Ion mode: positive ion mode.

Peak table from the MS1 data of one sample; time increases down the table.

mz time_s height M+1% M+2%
357.268 983 3.5e1 - -
651.658 983 3.3e1 - -
567.575 983 3.2e1 - -
572.518 983 2.9e1 - -
520.496 983 2.5e1 - -
708.733 983 2.3e1 - -
145.965 983 1.7e1 - -
527.559 983 1.3e1 - -
672.633 983 4.1e1 - -
589.553 983 3.8e1 - -
385.305 983 3.3e1 - -
575.527 983 3.1e1 - -
445.324 983 2.7e1 - -
103.960 983 2.6e1 - -
665.696 983 1.9e1 - -
681.604 983 1.9e1 - -
519.477 983 1.6e1 - -
544.481 983 1.2e1 - -
681.711 983 1.2e1 - -
143.002 983 1.1e1 - -
636.654 984 5.2e1 - -
536.528 984 4.3e1 - -
562.531 984 4.3e1 - -
141.990 984 2.0e1 - -
339.355 984 1.9e1 - -
789.644 984 1.3e1 - -
582.598 984 5.1e1 - -
498.504 984 2.4e1 - -
837.617 984 1.7e1 - -
477.418 984 1.1e1 - -
616.597 985 4.2e1 - -
629.581 985 2.6e1 - -
927.256 985 1.6e1 - -
761.716 985 1.3e1 - -
609.626 985 4.7e1 - -
406.336 985 4.2e1 - -
524.514 985 3.7e1 - -
441.357 985 2.8e1 - -
752.707 985 1.3e1 - -
503.438 985 1.2e1 - -
560.526 986 2.9e1 - -
512.525 986 2.8e1 - -
413.272 986 2.4e1 - -
525.518 986 2.3e1 - -
685.655 986 1.9e1 - -
509.489 986 1.7e1 - -
145.958 986 1.5e1 - -
595.602 986 4.6e1 - -
534.502 986 3.2e1 - -
641.585 986 2.3e1 - -
243.889 986 2.3e1 - -
500.536 986 1.4e1 - -
563.538 987 3.4e1 - -
628.591 987 3.4e1 - -
656.620 987 3.0e1 - -
484.386 987 2.3e1 - -
682.635 987 2.2e1 - -
713.677 987 1.8e1 - -
610.637 987 4.5e1 - -
621.611 987 3.9e1 - -
565.552 987 3.7e1 - -
589.560 987 3.2e1 - -
584.614 987 2.1e1 - -
735.427 987 1.7e1 - -
542.464 987 1.1e1 - -
552.551 988 5.1e1 - -
593.585 988 4.8e1 - -
609.611 988 4.1e1 - -
533.488 988 2.3e1 - -
612.663 988 1.9e1 - -
336.319 988 1.5e1 - -
359.242 988 1.0e1 - -
650.655 988 5.2e1 - -
671.623 988 2.6e1 - -
663.479 988 2.4e1 - -
429.314 988 2.1e1 - -
724.669 988 2.0e1 - -
569.598 988 2.0e1 - -
136.026 988 1.3e1 - -
643.594 989 3.6e1 - -
539.542 989 3.1e1 - -
750.528 989 2.7e1 - -
611.637 989 2.5e1 - -
624.204 989 2.1e1 - -
626.552 989 2.1e1 - -
440.365 989 1.8e1 - -
491.430 989 1.5e1 - -
674.657 989 4.6e1 - -
664.679 989 4.4e1 63 -
182.193 989 3.8e1 - -
616.583 989 3.6e1 - -
705.514 989 2.8e1 - -
217.109 989 2.3e1 - -
714.693 989 2.1e1 - -
614.555 990 3.7e1 - -
666.688 990 3.4e1 - -
663.647 990 3.0e1 - -
625.654 990 2.7e1 - -
532.472 990 2.3e1 - -
482.467 990 1.9e1 - -
489.343 990 1.8e1 - -
513.531 990 1.2e1 - -
568.589 990 4.9e1 - -
630.610 990 4.8e1 - -
610.628 990 4.8e1 - -
550.540 990 4.8e1 - -
700.612 990 4.5e1 - -
574.535 990 3.5e1 - -
401.300 990 3.3e1 - -
561.517 990 2.9e1 - -
612.183 990 2.5e1 - -
612.550 990 2.1e1 - -
407.341 990 2.0e1 - -
577.389 990 1.7e1 - -
457.350 990 1.6e1 - -
927.256 990 1.6e1 - -
607.599 991 4.9e1 - -
688.681 991 4.2e1 - -
548.517 991 3.8e1 - -
112.020 991 3.5e1 - -
385.299 991 2.9e1 - -
391.291 991 2.3e1 - -
313.248 991 2.1e1 - -
170.101 991 1.7e1 - -
742.721 991 1.2e1 - -
261.134 991 1.2e1 - -
554.572 991 5.0e1 48 -
648.654 991 4.5e1 - -
611.196 991 3.9e1 - -
630.585 991 3.7e1 - -
523.502 991 2.8e1 - -
184.989 991 2.5e1 - -
751.535 991 2.3e1 - -
545.496 991 1.8e1 - -
731.660 991 1.7e1 - -
459.334 991 1.3e1 - -
486.511 991 1.3e1 - -
576.564 992 4.9e1 - -
662.668 992 4.5e1 - -
623.632 992 4.0e1 - -
605.577 992 3.9e1 - -
243.887 992 1.5e1 - -
149.025 992 1.4e1 - -
472.495 992 1.2e1 - -
619.597 992 4.4e1 - -
656.581 992 4.3e1 - -
590.581 992 4.3e1 - -
182.197 992 4.1e1 - -
678.690 992 3.9e1 - -
764.550 992 2.0e1 - -
341.276 992 1.8e1 - -
526.428 992 1.4e1 - -
613.193 992 1.3e1 - -
551.532 993 3.4e1 - -
690.710 993 3.4e1 - -
512.517 993 2.7e1 - -
738.711 993 1.7e1 - -
698.678 993 1.6e1 - -
741.687 993 1.4e1 - -
579.574 993 4.6e1 - -
658.618 993 4.2e1 - -
602.568 993 3.8e1 - -
663.662 993 3.2e1 - -
613.546 993 2.7e1 - -
699.621 993 2.6e1 - -
542.572 993 2.0e1 - -
658.518 993 1.5e1 - -
366.319 993 1.0e1 - -
552.553 994 5.1e1 - -
413.284 994 3.4e1 - -
628.580 994 3.3e1 - -
702.695 994 2.9e1 - -
589.554 994 2.6e1 - -
443.346 994 2.6e1 - -
584.616 994 2.0e1 - -
531.381 994 1.3e1 - -
582.592 994 5.1e1 - -
610.194 994 4.9e1 - -
664.670 994 4.7e1 - -
146.986 994 4.5e1 - -
482.471 994 2.8e1 - -
522.502 994 2.3e1 - -
518.466 994 2.0e1 - -
605.437 994 1.6e1 - -
579.564 995 5.1e1 - -
605.585 995 4.9e1 - -
512.530 995 2.7e1 - -
691.537 995 1.9e1 - -
569.482 995 1.8e1 - -
339.355 995 1.6e1 - -
335.288 995 1.5e1 - -
609.610 995 3.9e1 - -
671.627 995 3.3e1 - -
510.500 995 2.9e1 - -
391.298 995 2.3e1 - -
624.647 996 5.1e1 - -
524.528 996 4.7e1 - -
217.113 996 3.2e1 - -
313.241 996 3.1e1 - -
102.086 996 2.8e1 - -
683.643 996 2.5e1 - -
385.297 996 2.4e1 - -
112.091 996 2.1e1 - -
627.562 996 2.0e1 - -
611.642 996 1.9e1 - -
717.589 996 1.4e1 - -
603.564 996 3.7e1 - -
556.591 996 3.1e1 - -
742.664 996 2.6e1 - -
736.680 996 2.5e1 - -
371.292 996 2.5e1 - -
570.594 996 2.4e1 - -
708.720 996 2.4e1 - -
764.542 996 1.7e1 - -
538.530 997 4.3e1 - -
645.615 997 4.1e1 - -
642.604 997 3.9e1 - -
677.675 997 3.7e1 - -
588.556 997 3.6e1 - -
647.617 997 3.6e1 - -
102.132 997 2.8e1 - -
535.505 997 2.7e1 - -
485.386 997 2.2e1 - -
519.456 997 1.6e1 - -
639.561 997 1.6e1 - -
531.479 997 1.4e1 - -
638.660 997 4.4e1 - -
647.629 997 3.5e1 - -
670.626 997 3.2e1 - -
146.988 997 3.1e1 - -
716.709 997 2.9e1 - -
445.329 997 2.7e1 - -
724.680 997 2.1e1 - -
498.512 997 1.9e1 - -
541.564 997 1.7e1 - -
105.958 997 1.6e1 - -
327.253 997 1.4e1 - -
457.372 997 1.1e1 - -
564.546 998 4.8e1 - -
644.626 998 3.8e1 - -
563.537 998 3.6e1 - -
560.516 998 3.2e1 - -
637.658 998 3.2e1 - -
534.509 998 3.1e1 - -
545.480 998 1.8e1 - -
660.641 999 5.1e1 - -
494.467 999 2.4e1 - -
558.512 999 2.0e1 - -
527.425 999 1.6e1 - -
459.344 999 1.4e1 - -
636.638 999 4.8e1 - -
642.593 999 3.1e1 - -
570.490 999 2.3e1 - -
396.350 999 1.2e1 - -
103.959 1000 2.4e1 - -
682.661 1000 2.0e1 - -
273.179 1000 1.9e1 - -
491.432 1000 1.6e1 - -
331.221 1000 1.4e1 - -
261.152 1000 4.2e1 - -
401.296 1000 3.7e1 - -
573.527 1000 2.5e1 - -
512.517 1000 2.1e1 - -
415.289 1001 5.0e1 - -
587.527 1001 1.9e1 - -
423.341 1001 1.7e1 - -
355.288 1001 1.7e1 - -
644.613 1001 4.0e1 - -
616.588 1001 3.5e1 - -
565.564 1001 3.2e1 - -
601.554 1001 3.1e1 - -
510.514 1001 3.0e1 - -
399.312 1001 2.3e1 - -
533.497 1001 1.7e1 - -
584.620 1001 1.7e1 - -
676.674 1002 4.4e1 - -
591.569 1002 3.6e1 - -
688.675 1002 3.4e1 - -
445.318 1002 2.5e1 - -
671.629 1002 2.1e1 - -
102.095 1002 1.9e1 - -
145.963 1002 1.3e1 - -
598.660 1002 1.2e1 - -
538.538 1002 4.2e1 - -
645.621 1002 3.2e1 - -
523.507 1002 2.1e1 - -
407.342 1002 1.0e1 - -
139.996 1002 1.0e1 - -
687.660 1003 2.6e1 - -
508.489 1003 2.6e1 - -
496.489 1003 2.6e1 - -
653.580 1003 1.5e1 - -
228.203 1003 1.0e1 - -
552.559 1003 4.2e1 - -
617.575 1003 3.7e1 - -
549.522 1003 3.0e1 - -
536.514 1003 3.0e1 - -
559.501 1003 2.8e1 - -
136.026 1003 2.1e1 - -
184.994 1003 1.9e1 - -
446.323 1003 1.2e1 - -
512.425 1003 1.2e1 - -
658.619 1004 4.2e1 - -
526.546 1004 3.7e1 - -
553.551 1004 2.8e1 - -
639.659 1004 2.8e1 - -
217.109 1004 2.4e1 - -
520.484 1004 2.2e1 - -
731.637 1004 2.1e1 - -
525.519 1004 1.9e1 - -
660.647 1004 5.2e1 - -
568.588 1004 5.1e1 44 36
615.561 1004 3.5e1 - -
587.544 1004 2.3e1 - -
498.516 1004 1.8e1 - -
624.545 1004 1.3e1 - -
744.738 1004 1.3e1 - -
541.438 1004 9.0e0 - -
660.635 1005 4.9e1 - -
562.536 1005 3.7e1 - -
751.535 1005 2.4e1 - -
675.668 1005 2.4e1 - -
533.482 1005 2.0e1 - -
147.941 1005 1.4e1 - -
633.616 1005 4.7e1 - -
574.544 1005 3.6e1 - -
521.483 1005 2.6e1 - -
436.361 1005 2.6e1 - -
745.652 1005 2.5e1 - -
726.701 1005 2.4e1 - -
498.391 1005 1.0e1 - -
396.339 1005 9.1e0 - -
678.687 1006 4.9e1 - -
600.533 1006 3.6e1 - -
561.513 1006 3.1e1 - -
546.501 1006 3.0e1 - -
693.620 1006 1.4e1 - -
588.549 1006 3.7e1 - -
670.626 1006 3.0e1 - -
445.329 1006 3.0e1 - -
279.166 1006 2.4e1 - -
682.660 1006 2.4e1 - -
494.475 1006 2.0e1 - -
429.324 1006 1.9e1 - -
758.751 1006 1.7e1 - -
408.366 1006 1.1e1 - -
674.660 1007 4.5e1 - -
676.666 1007 4.2e1 - -
614.553 1007 4.2e1 - -
628.562 1007 3.1e1 - -
720.754 1007 2.3e1 - -
149.943 1007 1.4e1 - -
452.411 1007 1.1e1 - -
616.585 1007 4.5e1 - -
589.541 1007 3.9e1 - -
581.582 1007 3.6e1 - -
558.504 1007 2.7e1 - -
441.358 1007 1.5e1 - -
605.580 1008 4.6e1 - -
338.349 1008 4.4e1 - -
645.612 1008 4.1e1 - -
520.493 1008 2.6e1 - -
639.689 1008 1.9e1 - -
129.993 1008 1.8e1 - -
449.373 1008 1.1e1 - -
576.560 1008 4.8e1 - -
562.545 1008 4.3e1 - -
401.291 1008 4.1e1 - -
560.521 1008 3.8e1 - -
512.533 1008 2.9e1 - -
534.507 1008 2.8e1 - -
626.574 1008 2.6e1 - -
671.627 1008 2.6e1 - -
719.553 1008 2.5e1 - -
669.638 1008 2.3e1 - -
147.937 1008 1.3e1 - -
709.496 1008 1.2e1 - -
540.549 1009 4.9e1 - -
678.683 1009 3.9e1 - -
553.563 1009 3.3e1 - -
424.373 1009 2.0e1 - -
170.103 1009 1.4e1 - -
407.345 1009 1.4e1 - -
731.729 1009 1.3e1 - -
568.586 1009 4.9e1 - -
600.548 1009 3.3e1 - -
704.709 1009 2.8e1 - -
655.599 1009 2.5e1 - -
522.500 1009 2.3e1 - -
611.645 1009 1.8e1 - -
327.258 1009 1.6e1 - -
733.549 1009 1.5e1 - -
527.548 1009 1.4e1 - -
129.989 1009 1.4e1 - -
654.607 1010 3.3e1 - -
528.423 1010 1.4e1 - -
357.269 1010 4.5e1 - -
615.563 1010 3.4e1 - -
510.517 1010 3.0e1 - -
445.314 1010 2.3e1 - -
